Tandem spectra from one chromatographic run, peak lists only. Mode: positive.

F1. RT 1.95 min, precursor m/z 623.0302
above 40% of base peak | 623.0343
10-40% | 115.0901,139.0591,182.0757,214.7978,225.0913,235.0951,244.1628,247.1224,269.1146,277.1663,283.1550,317.0991,341.1959,345.1527,353.9464,356.2170,366.1750,380.1554,381.2452,408.2468,416.9519,435.1143,439.1788,442.1967,455.9894,460.2286,474.9802,478.0004,486.1616,495.1923,502.2935,539.9991,558.0145,574.3061,605.2782

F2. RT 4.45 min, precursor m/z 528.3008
above 40% of base peak | 129.1020,173.1270,201.1194,205.0804,229.1184
10-40% | 120.0840,124.9882,127.0880,155.0810,157.1075,169.1299,185.0920,187.0724,197.1248,198.1232,199.1777,206.0854,227.1737,240.1384,245.1358,247.1027,257.0888,287.1089,298.1629,302.0956,310.2114,379.2299,396.2509,399.7685,425.2364,431.2458,492.3190,493.2874,514.5980,517.2122,526.2859

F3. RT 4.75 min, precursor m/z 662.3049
above 40% of base peak | 164.0724
10-40% | 104.0485,120.1427,133.0865,147.0430,157.1374,159.0887,164.1033,171.0809,204.0829,213.7908,216.1093,229.1171,230.0960,234.9548,255.1166,257.1302,296.2302,298.1423,319.1304,321.1521,329.1569,329.9156,357.1515,358.1488,374.1831,392.1623,428.2953,437.0650,456.2870,456.3772,472.2001,475.3309,569.2342,628.1001,633.4669

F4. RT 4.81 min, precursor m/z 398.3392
above 40% of base peak | 398.3382
10-40% | 119.9555,194.0908,260.8605
below 10% | 108.0821,109.0992,110.0715,116.0710,129.0565,129.1039,135.0036,135.0706,136.9274,154.9401,169.1263,189.1217,195.1084,207.1013,207.1242,217.1289,226.1633,232.1118,233.1912,252.1095,257.1464,260.1482,260.1707,270.1494,270.7934,282.3162,305.1230,330.1904,332.1818,355.2312,367.2220,380.2602

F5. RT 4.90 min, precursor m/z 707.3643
above 40% of base peak | 229.1527
10-40% | 62.8995,120.0771,147.0611,173.1491,189.0835,202.0776,215.1451,230.1599,246.0904,253.1333,285.1590,288.2960,294.1610,300.1963,321.1610,373.1769,379.6753,399.2049,429.2838,432.8992,437.1879,489.2084,531.7710,556.2771,612.3639,662.2954,670.3100
below 10% | 115.0475,129.1017,173.1296,216.1051,343.1266,379.0984,385.1757,503.2849

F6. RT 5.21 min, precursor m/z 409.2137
above 40% of base peak | 172.0395,190.0497
10-40% | 164.1070,191.0556,335.1368
below 10% | 53.0762,59.0540,69.9123,88.0674,97.8769,110.0587,115.9685,135.1102,144.0446,144.1783,153.0535,170.9464,170.9723,173.0414,174.0434,182.1178,184.0746,208.1043,213.0743,230.1361,231.0990,257.1631,264.2818,281.0922,295.0556,296.1902,321.1873,336.1451,336.1998,339.1988,353.1502

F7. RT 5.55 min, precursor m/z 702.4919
above 40% of base peak | 288.2884
10-40% | 184.0721,289.2915
below 10% | 119.0843,147.8746,199.0852,290.2952,437.1964,449.7396

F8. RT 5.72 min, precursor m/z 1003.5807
above 40% of base peak | 457.2646
10-40% | 340.1842,458.2673,480.2958,570.3976
below 10% | 104.1063,235.0710,314.7711,318.2969,322.2705,338.2725,352.2554,412.2734,412.6650,413.8854,437.1779,443.2837,455.6563,457.0236,457.3636,459.2871,460.2694,464.3234,484.2836,510.2566,521.7390,562.3273,566.4641,570.3478,588.3344,642.5807,703.6041,740.5694,797.5193,813.4110,968.0870

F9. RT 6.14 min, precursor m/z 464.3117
above 40% of base peak | 292.2985,325.2692
10-40% | 98.9844,107.0870,121.0955,129.1173,133.0887,154.0233,155.0098,172.0937,175.1134,191.1804,198.0499,198.9950,227.0487,251.2344,271.1136,293.3009,295.2354,295.2828,310.3057,325.3102,355.2869,390.2728,401.1685,404.1881,428.3281,447.2971,464.3136
below 10% | 104.1082,165.0511,248.0667,294.2798,310.3419,343.1885,362.2220

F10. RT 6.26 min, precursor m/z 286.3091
above 40% of base peak | 159.0655
10-40% | 100.0756,117.0926,118.9193,119.9686,120.0448,125.0016,130.0746,131.0831,133.0660,136.0055,138.0976,148.0220,154.9402,160.0729,161.0546,163.0122,163.1035,171.0993,172.0744,172.9550,173.0779,174.0447,175.0637,175.1426,178.0907,180.9136,189.1627,200.1072,209.1891,211.1082,242.1451,265.8929,266.2852,268.2913,284.1930

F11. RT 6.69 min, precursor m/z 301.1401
above 40% of base peak | 93.0759,102.0941,111.0931,130.0611,131.0832,135.0545,156.9782,159.0690,160.0651,164.1053,165.0412,171.1098,172.0760,173.0393,173.0801,179.0443,183.0965,187.2240,195.0613,202.1285,203.1812,204.1513,210.9639,215.1331,221.0007,224.1025,228.9761,242.2751,277.1864
10-40% | 154.9402,216.9798,226.2501,229.1566,246.9820,280.0930,295.1540

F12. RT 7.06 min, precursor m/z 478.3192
above 40% of base peak | 478.3199
below 10% | 97.1054,124.9994,131.0717,133.1026,140.0666,146.0215,155.0045,176.1041,184.0714,189.0862,195.1195,198.9658,221.0686,225.0377,250.9242,267.2982,270.3225,282.1158,296.1963,298.2696,308.3241,314.0307,314.1364,326.3404,327.2208,329.2014,343.2074,355.1824,359.2662,388.4398,391.4229,423.2998,430.2602,434.2622,448.2945

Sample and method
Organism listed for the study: Pseudomonas aeruginosa group
Acquired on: maXis
Study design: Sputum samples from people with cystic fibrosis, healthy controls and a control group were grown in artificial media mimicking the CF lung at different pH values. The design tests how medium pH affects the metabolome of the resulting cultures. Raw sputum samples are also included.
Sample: material: sputum (uncultured); health: cystic fibrosis
Dataset: WinCF pH Experiments
Accession: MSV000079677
